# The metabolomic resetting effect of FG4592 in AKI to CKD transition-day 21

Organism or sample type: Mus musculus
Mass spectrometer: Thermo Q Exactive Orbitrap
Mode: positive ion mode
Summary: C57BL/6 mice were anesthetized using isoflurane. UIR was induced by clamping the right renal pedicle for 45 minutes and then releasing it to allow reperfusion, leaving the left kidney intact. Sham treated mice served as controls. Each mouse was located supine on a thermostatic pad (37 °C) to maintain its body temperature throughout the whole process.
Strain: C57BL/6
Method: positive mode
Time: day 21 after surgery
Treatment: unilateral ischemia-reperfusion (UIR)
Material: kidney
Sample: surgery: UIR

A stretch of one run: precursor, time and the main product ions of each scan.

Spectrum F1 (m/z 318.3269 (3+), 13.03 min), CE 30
71.0860 = 10 / 81.0703 = 3 / 83.0859 = 3 / 85.1016 = 9 / 86.1046 = 3 /
88.0761 = 10 / 89.0795 = 3 / 95.0859 = 6 / 106.0865 = 39 / 107.0898 = 12 /
108.0906 = 2 / 109.1013 = 4 / 240.0990 = 10 / 256.0238 = 4 / 256.2632 = 9 /
274.0344 = 2 / 314.0298 = 10 / 316.0240 = 5 / 318.3273 = 100 / 332.0410 = 9 /
334.0354 = 5

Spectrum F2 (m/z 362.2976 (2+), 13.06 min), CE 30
57.0706 = 33 / 58.0659 = 5 / 62.0607 = 10 / 67.0549 = 10 / 81.0704 = 22 /
84.0812 = 8 / 85.0652 = 36 / 95.0858 = 7 / 102.0915 = 14 / 123.1169 = 50 /
140.1432 = 22 / 155.6040 = 6 / 162.0760 = 10 / 184.1333 = 35 / 184.1692 = 5 /
184.6352 = 8 / 202.1073 = 71 / 203.1100 = 6 / 228.2319 = 7 / 283.2630 = 83 /
283.7242 = 12 / 284.2668 = 16 / 292.2373 = 7 / 299.3138 = 8 / 300.2895 = 13 /
302.1954 = 23 / 312.2528 = 89 / 312.7545 = 40 / 313.2562 = 5 / 324.2163 = 17 /
340.3205 = 100 / 341.2430 = 18 / 341.3239 = 21 / 441.3313 = 10 / 583.4672 = 23 /
584.4720 = 9

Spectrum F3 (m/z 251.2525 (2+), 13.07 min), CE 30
56.0503 = 12 / 57.0706 = 82 / 71.0862 = 39 / 85.1014 = 26 / 92.6724 = 17 /
95.0857 = 7 / 132.1019 = 100 / 152.0465 = 7 / 200.2006 = 7 / 211.1078 = 6 /
211.1443 = 13 / 228.2321 = 59 / 229.2351 = 6 / 251.2498 = 21 / 256.2633 = 56 /
257.2672 = 4 / 274.2743 = 4 / 333.3127 = 15 / 361.3427 = 7

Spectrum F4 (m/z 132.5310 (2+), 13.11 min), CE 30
86.0968 = 35 / 88.0046 = 52 / 89.0023 = 43 / 97.0098 = 100 / 97.5113 = 6 /
98.0075 = 76 / 98.5089 = 5 / 99.0059 = 6 / 99.5125 = 49 / 100.0145 = 6 /
100.5102 = 46 / 106.0150 = 16 / 107.0127 = 13 / 108.5176 = 28 / 109.5154 = 27 /
111.0204 = 8 / 112.0180 = 7 / 115.9642 = 14 / 116.9721 = 5 / 117.9596 = 9 /
135.9700 = 8 / 138.9799 = 6 / 140.9752 = 5

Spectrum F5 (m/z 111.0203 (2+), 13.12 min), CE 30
55.0549 = 6 / 69.0705 = 32 / 87.0044 = 67 / 88.0046 = 67 / 88.5035 = 44 /
89.0024 = 10 / 96.0096 = 32 / 97.0098 = 100 / 97.5083 = 15 / 98.0075 = 24 /
98.5123 = 18 / 99.5127 = 10 / 106.0151 = 17 / 108.5178 = 10 / 113.9639 = 21 /
115.9643 = 21 / 116.9720 = 7 / 131.9744 = 15 / 133.9747 = 12

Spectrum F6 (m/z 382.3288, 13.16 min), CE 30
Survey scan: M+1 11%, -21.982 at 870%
336.8945 = 1 / 382.3289 = 100

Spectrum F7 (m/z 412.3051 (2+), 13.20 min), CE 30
58.0660 = 4 / 71.0862 = 7 / 81.0703 = 24 / 84.0817 = 6 / 88.0222 = 6 /
92.6726 = 23 / 95.0863 = 15 / 102.0920 = 11 / 104.1078 = 5 / 113.0002 = 4 /
123.1169 = 66 / 140.1438 = 15 / 145.0496 = 8 / 184.0738 = 20 / 184.1332 = 30 /
202.1073 = 100 / 203.1112 = 7 / 228.1223 = 4 / 283.2627 = 50 / 284.1843 = 5 /
284.2678 = 13 / 312.2533 = 70 / 312.7555 = 23 / 324.2160 = 8 / 340.3205 = 84 /
341.2440 = 14 / 341.3257 = 20 / 366.1929 = 28 / 367.1971 = 16 / 396.3250 = 5 /
402.2137 = 8 / 540.4264 = 6 / 573.1654 = 5 / 583.4626 = 5

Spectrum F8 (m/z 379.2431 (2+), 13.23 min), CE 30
54.5443 = 5 / 57.0707 = 7 / 71.0863 = 7 / 72.3689 = 5 / 81.0702 = 7 /
83.0862 = 7 / 85.6040 = 5 / 86.0969 = 22 / 95.0859 = 23 / 99.6274 = 6 /
123.1166 = 7 / 184.0732 = 100 / 185.0769 = 7 / 202.1075 = 11 / 263.7565 = 5 /
333.1610 = 6 / 338.3036 = 11 / 338.3441 = 6 / 369.2412 = 7 / 525.2928 = 6 /
554.7209 = 6

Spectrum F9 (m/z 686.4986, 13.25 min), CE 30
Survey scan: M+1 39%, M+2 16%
272.2946 = 100 / 273.2980 = 9

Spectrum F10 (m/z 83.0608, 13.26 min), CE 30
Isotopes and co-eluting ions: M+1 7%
55.0550 = 4 / 56.0502 = 100 / 74.0971 = 6 / 83.0608 = 24

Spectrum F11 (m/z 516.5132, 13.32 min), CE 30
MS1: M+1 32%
60.0814 = 1 / 85.0289 = 1 / 184.0730 = 1 / 516.5139 = 100

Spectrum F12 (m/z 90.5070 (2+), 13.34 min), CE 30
70.0658 = 5 / 72.0814 = 100 / 73.0848 = 6

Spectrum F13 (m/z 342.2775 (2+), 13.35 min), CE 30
57.0707 = 10 / 69.0705 = 4 / 71.0862 = 9 / 81.0704 = 4 / 83.0860 = 4 /
85.1016 = 6 / 86.0969 = 8 / 95.0859 = 5 / 125.0000 = 5 / 184.0733 = 100 /
185.0768 = 5 / 262.2527 = 48 / 263.2556 = 9 / 264.2675 = 4 / 283.2627 = 5 /
301.1413 = 16

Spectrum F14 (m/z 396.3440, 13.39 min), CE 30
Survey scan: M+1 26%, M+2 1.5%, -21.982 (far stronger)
396.2368 = 1 / 396.3444 = 100 / 396.4522 = 1

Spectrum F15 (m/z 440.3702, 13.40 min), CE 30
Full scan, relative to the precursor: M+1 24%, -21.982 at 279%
440.2443 = 1 / 440.3708 = 100 / 440.4977 = 1

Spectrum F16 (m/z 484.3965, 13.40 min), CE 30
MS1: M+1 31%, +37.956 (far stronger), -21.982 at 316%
53.9341 = 1 / 104.1072 = 2 / 184.0731 = 1 / 313.2740 = 1 / 484.3971 = 100

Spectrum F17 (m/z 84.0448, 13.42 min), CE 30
56.0502 = 15 / 84.0448 = 100

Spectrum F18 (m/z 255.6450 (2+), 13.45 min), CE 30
57.0706 = 42 / 67.0548 = 8 / 69.0705 = 7 / 71.0861 = 36 / 81.0704 = 16 /
83.0860 = 12 / 85.1016 = 22 / 95.0859 = 27 / 97.1015 = 5 / 109.1013 = 14 /
115.9641 = 6 / 123.1168 = 6 / 133.9747 = 6 / 157.9745 = 5 / 158.9825 = 8 /
159.9901 = 8 / 166.9847 = 9 / 175.9851 = 12 / 187.9848 = 8 / 188.0005 = 10 /
190.0007 = 100 / 191.0025 = 6 / 191.9961 = 18 / 208.0111 = 18 / 231.0270 = 6

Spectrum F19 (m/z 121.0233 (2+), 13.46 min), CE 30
56.0503 = 57 / 57.0342 = 7 / 65.0392 = 7 / 74.0606 = 100 / 75.0640 = 7 /
79.0218 = 7 / 79.0548 = 7 / 80.0499 = 8 / 91.0545 = 10 / 93.0703 = 29 /
94.0654 = 5 / 95.0494 = 5 / 102.0552 = 27 / 103.0542 = 29 / 104.0575 = 5 /
104.0710 = 10 / 105.0338 = 7 / 105.0702 = 18

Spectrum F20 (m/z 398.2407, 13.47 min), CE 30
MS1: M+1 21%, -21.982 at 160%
85.0288 = 1 / 184.0729 = 1 / 264.2686 = 1 / 398.2411 = 100

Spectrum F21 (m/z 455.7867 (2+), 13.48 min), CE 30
69.0705 = 5 / 71.0861 = 18 / 81.0703 = 8 / 83.0860 = 11 / 85.1017 = 13 /
86.0968 = 30 / 95.0859 = 18 / 97.1014 = 9 / 104.1073 = 50 / 109.1013 = 13 /
166.5235 = 7 / 181.0519 = 5 / 184.0732 = 54 / 189.0058 = 8 / 191.0212 = 8 /
195.0676 = 5 / 203.0213 = 7 / 203.5420 = 16 / 209.0834 = 9 / 233.0296 = 6 /
239.2370 = 6 / 240.0994 = 52 / 247.0468 = 6 / 282.0036 = 10 / 282.1102 = 7 /
300.0133 = 16 / 313.2735 = 100 / 314.0301 = 21 / 314.2769 = 20 / 316.0242 = 6 /
330.0246 = 5 / 332.0419 = 9 / 504.3441 = 5 / 506.3607 = 72 / 507.3646 = 15 /
524.2651 = 17

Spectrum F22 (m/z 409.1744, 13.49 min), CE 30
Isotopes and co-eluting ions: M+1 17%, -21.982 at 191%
409.1747 = 100 / 409.2614 = 2

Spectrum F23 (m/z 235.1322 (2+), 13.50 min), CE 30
57.0706 = 31 / 71.0861 = 8 / 81.0703 = 8 / 83.0860 = 6 / 85.1016 = 10 /
88.0220 = 6 / 91.9412 = 5 / 95.0861 = 17 / 104.1072 = 33 / 105.0703 = 7 /
119.9574 = 5 / 120.0811 = 17 / 137.0597 = 7 / 147.1166 = 6 / 150.9900 = 10 /
162.9753 = 8 / 163.9826 = 6 / 164.9838 = 9 / 166.9843 = 10 / 169.0004 = 18 /
170.9809 = 23 / 177.0549 = 10 / 179.1054 = 6 / 179.9780 = 18 / 188.0007 = 22 /
188.1075 = 7 / 188.9932 = 5 / 190.0005 = 6 / 190.9991 = 7 / 193.0495 = 10 /
193.1221 = 100 / 193.9951 = 16 / 194.0815 = 33 / 194.1265 = 10 / 194.9789 = 15 /
268.6898 = 5

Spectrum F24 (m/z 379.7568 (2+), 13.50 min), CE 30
57.0706 = 99 / 67.0549 = 20 / 69.0706 = 17 / 71.0861 = 100 / 72.0813 = 23 /
81.0704 = 43 / 83.0860 = 39 / 85.1017 = 59 / 95.0859 = 72 / 97.1015 = 20 /
109.1015 = 36 / 123.1171 = 20 / 137.1324 = 7 / 164.9846 = 7 / 166.9845 = 6 /
184.0731 = 13 / 208.9955 = 10 / 209.0831 = 8 / 223.0110 = 9 / 233.0318 = 8 /
239.2363 = 11 / 241.0213 = 41 / 243.0168 = 7 / 247.0470 = 7 / 264.2680 = 37 /
313.2736 = 50 / 314.2765 = 10 / 387.2041 = 18 / 403.2143 = 32 / 404.2173 = 11 /
405.2146 = 85 / 406.2152 = 26 / 407.2098 = 15 / 423.2261 = 6 / 446.2411 = 14 /
461.2404 = 18

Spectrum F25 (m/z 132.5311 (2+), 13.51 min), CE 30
86.0969 = 46 / 88.0046 = 55 / 89.0023 = 42 / 97.0098 = 100 / 97.5119 = 8 /
98.0075 = 79 / 98.5085 = 5 / 99.0060 = 7 / 99.5125 = 58 / 100.0147 = 7 /
100.5102 = 45 / 101.0112 = 4 / 106.0150 = 16 / 107.0127 = 13 / 108.5177 = 35 /
109.5153 = 27 / 111.0205 = 9 / 112.0180 = 9 / 115.9642 = 15 / 116.9723 = 4 /
117.9596 = 10 / 118.9674 = 4 / 135.9699 = 8 / 138.9799 = 7 / 140.9754 = 5

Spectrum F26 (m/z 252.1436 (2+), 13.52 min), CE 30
57.0706 = 62 / 67.0549 = 15 / 69.0705 = 12 / 71.0861 = 48 / 81.0703 = 25 /
83.0860 = 20 / 85.1017 = 32 / 92.6719 = 9 / 92.6778 = 5 / 95.0859 = 32 /
97.1016 = 10 / 98.9846 = 14 / 109.1014 = 14 / 123.1170 = 9 / 126.9722 = 12 /
144.9822 = 10 / 159.9821 = 27 / 167.9982 = 11 / 170.9981 = 48 / 182.9984 = 9 /
201.0086 = 100 / 202.0097 = 15 / 210.0760 = 95 / 211.0783 = 9 / 211.1084 = 5 /
211.1440 = 18 / 219.0198 = 19 / 224.0249 = 13 / 233.1902 = 5 / 242.0350 = 5

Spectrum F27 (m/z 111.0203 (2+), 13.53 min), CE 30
55.0549 = 14 / 68.0502 = 11 / 69.0705 = 49 / 87.0043 = 36 / 88.0047 = 58 /
88.5035 = 50 / 89.0025 = 12 / 96.0098 = 11 / 97.0098 = 100 / 97.5087 = 13 /
98.0074 = 24 / 98.5121 = 5 / 99.5125 = 18 / 100.0113 = 5 / 106.0149 = 26 /
108.5177 = 10 / 113.9637 = 8 / 115.9640 = 28 / 116.9719 = 9 / 131.9739 = 5 /
133.9745 = 15

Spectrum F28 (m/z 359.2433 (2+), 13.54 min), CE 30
57.0706 = 19 / 95.0860 = 4 / 122.0965 = 6 / 174.9728 = 4 / 183.0504 = 16 /
199.0452 = 61 / 200.0454 = 14 / 222.0618 = 5 / 223.1178 = 14 / 224.1193 = 5 /
237.0969 = 6 / 239.1129 = 31 / 240.1144 = 10 / 255.1076 = 100 / 256.1089 = 34 /
257.1056 = 9 / 278.1236 = 5 / 279.1813 = 11 / 280.1836 = 4 / 318.9196 = 5

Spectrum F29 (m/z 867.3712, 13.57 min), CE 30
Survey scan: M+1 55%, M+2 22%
184.0732 = 6 / 453.1674 = 100 / 454.1705 = 13

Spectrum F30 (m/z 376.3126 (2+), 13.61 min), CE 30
62.0607 = 17 / 81.0704 = 11 / 84.0814 = 5 / 102.0916 = 100 / 103.0947 = 4 /
123.1169 = 46 / 124.1203 = 4 / 128.1069 = 5 / 234.1771 = 5 / 302.1960 = 31 /
303.2000 = 5 / 311.2940 = 32 / 312.2975 = 6 / 368.3519 = 55 / 369.3551 = 14 /
376.3138 = 9 / 441.3320 = 6 / 568.4572 = 13

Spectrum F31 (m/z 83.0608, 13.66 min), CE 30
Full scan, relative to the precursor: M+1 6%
55.0549 = 8 / 56.0502 = 100 / 59.0498 = 7 / 74.0969 = 5 / 83.0608 = 22

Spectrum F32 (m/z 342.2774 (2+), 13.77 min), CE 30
57.0706 = 10 / 69.0705 = 5 / 71.0861 = 8 / 85.1016 = 5 / 86.0969 = 9 /
95.0860 = 5 / 184.0733 = 100 / 185.0768 = 4 / 262.2527 = 54 / 263.2565 = 8 /
283.2629 = 66 / 284.2658 = 6 / 286.3097 = 5 / 301.1407 = 7 / 324.3262 = 5

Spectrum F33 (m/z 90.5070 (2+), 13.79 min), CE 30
70.0657 = 8 / 72.0814 = 100 / 73.0847 = 6

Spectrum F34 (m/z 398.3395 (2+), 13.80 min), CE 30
57.0707 = 8 / 71.0860 = 6 / 81.0704 = 5 / 86.0969 = 9 / 92.6727 = 6 /
95.0860 = 5 / 97.1016 = 5 / 109.1014 = 5 / 119.0857 = 6 / 147.1167 = 4 /
184.0733 = 100 / 185.0764 = 5 / 264.2685 = 50 / 265.2721 = 8 / 298.3110 = 9 /
310.3091 = 6

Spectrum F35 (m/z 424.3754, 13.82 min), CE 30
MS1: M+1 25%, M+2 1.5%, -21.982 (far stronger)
424.2548 = 1 / 424.3759 = 100 / 424.4964 = 1

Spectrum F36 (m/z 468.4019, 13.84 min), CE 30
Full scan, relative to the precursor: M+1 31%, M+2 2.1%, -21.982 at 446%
52.0426 = 2 / 52.0453 = 4 / 104.1072 = 2 / 184.0732 = 2 / 468.4022 = 100

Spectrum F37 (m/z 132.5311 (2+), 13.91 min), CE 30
78.9992 = 5 / 86.0968 = 40 / 88.0046 = 55 / 89.0023 = 40 / 97.0098 = 100 /
97.5120 = 6 / 98.0075 = 80 / 98.5084 = 6 / 99.0061 = 6 / 99.5125 = 58 /
100.0136 = 6 / 100.5102 = 46 / 101.0114 = 5 / 106.0150 = 17 / 107.0127 = 13 /
108.5177 = 34 / 109.0195 = 4 / 109.5154 = 24 / 111.0203 = 11 / 112.0180 = 9 /
115.9642 = 16 / 116.9724 = 4 / 117.9596 = 10 / 135.9700 = 9 / 138.9799 = 7 /
140.9754 = 6

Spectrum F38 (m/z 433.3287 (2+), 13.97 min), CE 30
62.0609 = 5 / 67.0547 = 5 / 81.0702 = 23 / 92.6722 = 6 / 102.0917 = 14 /
115.0391 = 7 / 119.0857 = 20 / 120.0893 = 5 / 123.1169 = 90 / 135.0809 = 6 /
140.1434 = 15 / 159.0654 = 15 / 184.0742 = 26 / 184.1335 = 14 / 202.1075 = 44 /
216.1224 = 93 / 217.1256 = 7 / 311.2946 = 71 / 312.2981 = 7 / 324.2153 = 6 /
326.2690 = 52 / 326.7701 = 21 / 335.2582 = 6 / 341.2434 = 7 / 368.3518 = 100 /
369.3546 = 21 / 393.1795 = 7 / 416.2273 = 16 / 568.4572 = 15 / 759.3622 = 4

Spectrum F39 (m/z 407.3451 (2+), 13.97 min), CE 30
57.0706 = 12 / 71.0861 = 8 / 85.1017 = 6 / 86.0968 = 7 / 92.6717 = 7 /
184.0733 = 100 / 185.0767 = 6 / 264.2687 = 27 / 265.2711 = 5

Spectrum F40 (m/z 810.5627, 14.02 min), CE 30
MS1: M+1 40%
93.0561 = 59 / 294.8660 = 72 / 343.8728 = 68 / 399.0000 = 74 / 548.1637 = 70 /
562.0432 = 75 / 672.9951 = 100 / 779.4698 = 88
